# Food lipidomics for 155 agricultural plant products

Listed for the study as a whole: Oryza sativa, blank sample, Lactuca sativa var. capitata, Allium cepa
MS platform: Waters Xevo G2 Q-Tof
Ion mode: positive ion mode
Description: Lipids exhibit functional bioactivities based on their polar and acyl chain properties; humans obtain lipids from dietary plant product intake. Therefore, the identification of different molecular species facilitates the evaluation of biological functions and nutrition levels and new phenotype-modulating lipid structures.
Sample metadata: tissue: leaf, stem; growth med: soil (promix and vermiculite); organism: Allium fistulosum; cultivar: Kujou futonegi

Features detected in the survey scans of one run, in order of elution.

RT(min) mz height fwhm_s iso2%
1.89 188.9590 6.3e2 2 -
1.89 299.2602 3.0e2 2 -
1.89 600.4032 4.8e2 3 -
1.89 498.3202 5.8e2 2 -
1.89 585.4347 4.8e2 2 -
1.89 599.4096 4.1e2 3 -
1.89 345.3279 4.0e2 3 -
1.89 318.3029 3.9e2 7 -
1.89 139.0407 3.4e2 1 -
1.89 363.3095 3.2e2 3 -
1.90 349.2537 4.4e2 1 -
1.90 335.2522 3.4e2 2 -
1.90 407.2815 3.1e2 3 -
1.90 601.4181 1.5e3 2 -
1.90 602.4305 6.5e2 5 -
1.91 520.3387 6.6e2 2 -
1.91 615.4172 3.4e2 3 -
1.91 1095.3004 2.7e2 2 -
1.92 146.9799 4.6e2 2 -
1.92 107.0726 2.7e2 2 -
1.92 188.9570 8.1e2 3 -
1.92 455.2962 4.8e2 4 -
1.92 617.4210 4.6e2 4 -
1.93 367.2631 5.7e2 1 -
1.93 584.4181 5.4e2 8 -
1.93 498.3468 5.0e2 5 -
1.93 129.1002 3.4e2 2 -
1.93 682.2684 3.4e2 2 -
1.93 688.4890 3.3e2 1 -
1.93 391.2872 2.8e2 2 -
1.93 1013.5649 7.2e2 3 -
1.93 261.2228 4.7e2 3 -
1.94 1012.5562 6.1e2 4 -
1.94 353.2663 1.2e3 7 -
1.94 170.1291 5.4e2 2 -
1.94 319.2876 4.4e2 3 -
1.95 683.2638 3.5e2 2 -
1.95 147.9301 8.8e2 2 -
1.95 520.3327 4.2e2 2 -
1.95 676.4510 4.1e2 3 -
